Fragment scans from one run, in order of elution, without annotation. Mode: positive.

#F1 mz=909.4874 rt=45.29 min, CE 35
747.436	14
682.371	2
681.366	53
632.266	3
631.280	100
519.321	5
469.256	13
405.188	2
347.184	1

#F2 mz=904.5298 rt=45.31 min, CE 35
886.618	44
885.850	43
884.814	8
868.323	15
857.784	9
851.232	10
843.597	17
792.873	7
749.610	11
742.126	12
698.314	7
689.296	9
679.549	8
664.496	7
654.153	100
653.391	49
635.963	12
614.096	8
589.634	8
545.821	7
545.219	53
543.524	13
527.216	9
509.271	8
494.288	13
492.201	8
486.474	8
455.254	6

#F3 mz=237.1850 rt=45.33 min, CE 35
219.145	100
201.167	61
191.215	2
181.178	3
179.196	5
177.163	23
175.096	2
167.169	2
163.118	1
161.100	5
159.140	9
147.065	2
145.130	2
139.178	3
121.083	9
119.100	5
109.098	3
99.047	2
95.126	2
87.092	3
86.067	3
81.077	2

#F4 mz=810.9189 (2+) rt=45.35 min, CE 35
1222.573	7
1221.560	13
1165.517	15
1164.512	31
1066.527	6
1065.500	14
995.488	3
994.421	6
801.686	7
793.632	12
792.857	7
789.017	4
788.135	33
780.309	2
737.016	79
736.388	100
728.234	8
727.373	3
723.532	2
722.643	21
681.022	9
680.069	99
666.065	26
538.327	3
456.256	4
439.165	3
421.332	2
308.225	3

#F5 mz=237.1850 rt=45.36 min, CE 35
219.139	100
201.167	67
191.232	2
181.133	5
179.196	10
177.131	22
175.133	3
167.049	3
163.116	2
161.163	6
159.184	12
149.102	2
147.171	2
145.174	2
139.179	3
133.165	2
121.093	8
119.151	6
109.092	2
99.092	3
95.008	2
88.117	1
86.047	5

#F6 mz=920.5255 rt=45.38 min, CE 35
906.465	13
903.201	11
901.427	16
885.032	27
884.239	19
862.398	9
861.557	27
851.482	13
747.605	26
723.079	52
705.297	9
697.223	10
670.313	23
669.312	9
659.484	8
643.225	20
579.228	21
561.420	100
545.438	13
543.450	45
532.739	13
527.483	31
508.110	21
487.500	13
473.408	12
433.505	12
354.267	12
349.346	11

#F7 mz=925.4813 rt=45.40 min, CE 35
908.554	25
907.451	86
879.518	24
865.471	32
863.415	17
841.505	34
824.372	50
823.462	100
809.374	14
795.445	16
781.462	23
763.527	18
753.412	24
740.262	62
711.445	15
697.396	22
681.383	43
675.376	15
671.287	13
661.479	16
647.409	15
645.353	18
631.260	45
619.309	15
547.290	45
535.266	20
363.144	16
347.140	13

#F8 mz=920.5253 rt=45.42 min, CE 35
903.506	8
902.575	10
901.462	31
884.423	24
862.049	21
861.129	16
820.945	9
748.079	8
747.342	11
723.292	19
705.384	12
704.431	10
694.398	8
670.164	44
643.239	8
627.183	15
578.824	21
561.276	100
545.601	30
543.404	26
527.303	19
519.284	13
508.157	18
489.501	12
473.468	9
357.338	8
354.251	11
301.102	9

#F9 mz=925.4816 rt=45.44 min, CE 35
908.501	20
907.460	90
879.498	23
865.475	28
863.520	17
841.464	37
824.375	52
823.456	100
809.421	15
795.493	21
781.445	20
763.414	18
753.339	27
740.328	53
729.335	12
711.460	18
697.444	18
681.352	47
675.340	16
671.277	18
661.415	12
645.364	16
631.278	42
619.270	15
577.233	12
547.320	46
405.274	17
363.080	15

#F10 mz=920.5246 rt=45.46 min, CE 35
914.977	13
902.674	13
901.734	43
891.452	14
885.008	31
884.206	35
874.599	15
862.659	23
861.219	14
832.895	14
831.119	15
783.616	15
758.362	14
723.335	20
714.838	9
697.475	15
670.140	67
664.449	10
643.464	14
592.331	18
561.295	100
545.518	40
543.416	26
527.456	53
508.474	16
473.446	10
354.310	11
327.390	10

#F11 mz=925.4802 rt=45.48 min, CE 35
908.557	22
907.454	95
879.499	24
865.580	32
863.448	20
841.503	36
824.435	53
823.466	100
809.396	18
795.431	21
781.443	24
763.367	20
753.361	25
740.222	71
711.410	17
697.401	21
681.380	53
675.332	16
671.354	17
661.394	13
647.391	14
645.318	18
631.298	40
619.356	16
547.274	47
535.216	18
405.281	15
363.103	21

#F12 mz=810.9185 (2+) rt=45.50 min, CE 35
1222.612	4
1221.572	7
1166.608	2
1165.575	9
1164.586	15
1066.537	3
1065.507	7
995.512	2
994.462	4
801.655	3
793.533	7
792.794	2
788.622	10
787.837	11
780.157	2
737.478	9
736.571	100
728.519	3
727.778	4
723.015	7
722.414	7
680.518	22
679.842	30
666.056	13
538.328	2
456.211	1
439.192	2
308.224	2

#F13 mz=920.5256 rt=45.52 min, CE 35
902.318	81
892.507	28
891.843	39
884.274	37
876.182	23
867.160	42
862.528	28
860.956	30
832.604	27
831.879	17
830.435	26
740.460	16
728.470	31
723.126	15
697.219	30
670.197	87
659.492	15
627.526	30
592.460	25
561.447	100
545.394	31
543.315	51
519.299	15
508.167	36
475.128	21
433.342	15
421.289	18
351.327	26

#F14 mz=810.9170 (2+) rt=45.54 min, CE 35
1222.530	7
1221.583	13
1166.668	3
1165.561	14
1164.544	26
1066.496	6
1065.518	12
994.463	7
801.636	5
793.568	13
792.790	5
788.554	14
787.861	19
737.003	75
736.379	100
728.412	3
727.700	7
723.505	3
722.637	22
680.502	37
679.839	49
666.515	10
665.883	13
555.317	3
538.337	2
456.276	3
439.199	3
308.241	4

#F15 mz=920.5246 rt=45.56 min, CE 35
902.290	84
884.958	16
882.472	10
874.203	15
862.514	31
861.261	12
860.241	11
810.909	12
793.822	9
784.404	21
758.276	45
747.467	21
740.567	15
697.633	15
670.347	100
649.394	10
643.456	12
579.460	11
561.541	25
545.452	12
543.351	37
527.428	18
525.480	14
508.415	24
473.782	13
469.220	19
451.462	9
354.326	30

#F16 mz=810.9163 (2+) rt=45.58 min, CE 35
1358.601	2
1222.601	4
1221.527	8
1166.659	2
1165.558	9
1164.558	15
1066.521	4
1065.510	8
995.592	2
994.481	4
801.685	3
794.009	3
793.184	7
788.559	9
787.858	9
780.550	2
737.461	8
736.584	100
728.405	2
727.695	6
722.620	13
680.971	5
680.075	52
666.912	2
666.049	14
538.338	2
456.221	2
308.266	2

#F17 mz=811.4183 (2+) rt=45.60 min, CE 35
1222.538	5
1221.528	4
1166.572	4
1165.577	11
1164.547	13
1066.580	4
1065.493	6
995.505	3
994.507	3
802.502	2
801.800	6
793.879	4
793.164	6
789.129	4
788.189	17
737.518	17
736.665	100
728.513	3
727.769	4
723.480	3
722.677	12
680.998	10
680.135	48
666.914	2
666.133	12
538.255	2
439.095	2
308.193	2

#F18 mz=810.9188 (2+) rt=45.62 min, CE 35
1222.558	4
1221.490	8
1166.548	2
1165.560	10
1164.518	16
1066.442	3
1065.491	8
995.536	2
994.445	4
801.667	3
794.066	3
793.199	9
788.193	19
780.411	1
737.463	8
736.595	100
727.743	6
723.443	2
722.615	13
714.112	1
680.938	5
680.093	51
666.081	14
555.308	2
538.317	2
456.279	2
439.301	2
308.149	2

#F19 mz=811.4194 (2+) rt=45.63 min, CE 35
1223.615	2
1222.585	6
1221.584	5
1166.550	4
1165.556	11
1164.552	13
1066.490	5
1065.522	6
995.470	2
994.458	4
802.502	2
801.753	4
794.047	4
793.358	5
789.023	4
788.213	18
737.551	16
736.686	100
728.574	3
727.726	4
723.565	4
722.710	14
681.006	11
680.151	48
666.573	9
665.854	7
538.214	2
308.194	3

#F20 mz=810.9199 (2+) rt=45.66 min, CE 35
1358.631	2
1222.599	4
1221.570	6
1166.673	4
1165.541	9
1164.543	19
1066.572	5
1065.489	8
995.552	1
994.520	5
801.707	4
793.602	11
792.804	3
788.603	12
787.936	11
779.442	1
737.407	10
736.583	100
727.742	7
723.457	1
722.641	14
680.995	5
680.064	57
666.015	15
657.716	2
456.148	2
439.255	2
308.240	3

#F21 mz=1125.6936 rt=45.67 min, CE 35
1107.657	27
1106.692	23
1097.768	4
1096.662	3
1068.543	2
1067.647	100
1066.707	84
1066.076	19
1063.714	2
1062.607	1
1039.643	4
1038.707	3
996.695	7
995.631	8
950.601	1
949.648	1
900.618	1
899.522	1
882.571	1
865.515	2
864.511	3

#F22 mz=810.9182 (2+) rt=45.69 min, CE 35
1358.573	2
1222.564	4
1221.560	7
1166.632	2
1165.599	9
1164.563	18
1066.511	4
1065.467	7
995.550	2
994.492	4
801.669	4
794.077	3
793.211	9
788.116	18
737.453	8
736.607	100
727.674	5
723.024	6
722.408	9
681.056	5
680.069	50
671.156	2
666.052	14
555.317	2
538.314	2
456.265	2
439.206	1
308.189	3

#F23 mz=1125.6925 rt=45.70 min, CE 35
1107.660	15
1106.689	23
1097.656	2
1096.597	4
1067.628	56
1066.652	100
1062.712	1
1039.677	2
1038.705	3
996.672	4
995.708	7
994.817	1
949.731	1
899.671	1
865.566	1
864.568	2

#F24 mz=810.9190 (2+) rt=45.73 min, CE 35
1222.582	8
1221.545	11
1166.555	2
1165.584	14
1164.560	28
1136.516	2
1066.490	6
1065.441	13
995.442	3
994.397	7
801.668	6
793.649	15
792.811	5
788.128	30
780.249	2
736.977	67
736.372	100
728.035	6
727.358	3
722.642	22
680.113	87
671.146	3
666.080	24
555.309	2
538.356	3
456.216	3
439.222	2
308.191	4

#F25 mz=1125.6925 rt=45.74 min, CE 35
1107.659	14
1106.648	23
1097.707	2
1096.712	3
1067.644	52
1066.612	100
1062.735	1
1039.705	2
1038.784	3
996.644	4
995.675	7
994.856	1
949.703	1
899.576	2
865.545	1
864.559	2

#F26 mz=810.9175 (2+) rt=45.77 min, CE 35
1358.570	1
1223.618	1
1222.549	4
1221.512	6
1166.633	2
1165.507	10
1164.486	17
1066.562	5
1065.478	7
995.456	2
994.441	4
801.671	4
793.559	8
792.854	3
788.991	2
788.092	17
737.447	8
736.583	100
727.981	7
722.686	15
680.930	5
680.042	52
666.965	2
666.115	14
538.367	2
456.250	2
439.193	2
308.215	2

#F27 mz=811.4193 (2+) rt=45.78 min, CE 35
1223.569	2
1222.543	5
1221.524	5
1166.560	5
1165.544	14
1164.540	13
1066.508	6
1065.512	5
995.534	3
994.448	3
801.832	5
793.935	8
793.101	4
789.022	6
788.221	16
737.500	28
736.685	100
728.502	3
727.810	4
723.510	4
722.748	13
681.450	2
680.518	38
679.796	18
666.635	9
665.983	7
456.175	2
308.172	3

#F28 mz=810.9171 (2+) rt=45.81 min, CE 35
1223.568	1
1222.623	5
1221.617	7
1166.682	2
1165.576	10
1164.554	17
1066.483	4
1065.456	7
995.432	2
994.477	4
801.672	4
793.742	7
792.786	3
788.535	9
787.906	10
737.463	10
736.585	100
728.469	2
727.708	6
723.492	2
722.612	13
680.955	5
680.041	52
666.122	15
538.411	2
456.228	2
421.327	2
308.200	2

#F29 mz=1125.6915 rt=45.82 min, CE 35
1107.657	16
1106.656	22
1097.634	2
1096.616	3
1067.633	58
1066.637	100
1063.736	1
1062.753	1
1039.718	3
1038.830	2
996.630	4
995.695	6
994.743	1
899.627	1
865.536	1
864.577	2

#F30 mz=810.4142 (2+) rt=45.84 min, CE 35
1222.613	4
1221.596	7
1166.507	3
1165.527	10
1164.539	16
1066.539	5
1065.520	8
995.537	2
994.497	4
801.679	4
794.037	3
793.136	8
788.588	10
787.860	11
737.462	7
736.582	100
727.824	4
723.494	2
722.619	15
681.007	6
680.078	55
671.684	2
666.612	7
665.884	8
538.414	2
456.292	2
439.139	2
308.262	3

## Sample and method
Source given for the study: Eucalyptus camaldulensis
Mass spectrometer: LTQ-FT (Thermo Fisher Scientific)
Sample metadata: isolate: KDRI2022_SE32_EC0001; tissue: leaf; organism: Eucalyptus camaldulensis
Title: Eucalyptus camaldulensis leaf metabolite analysis
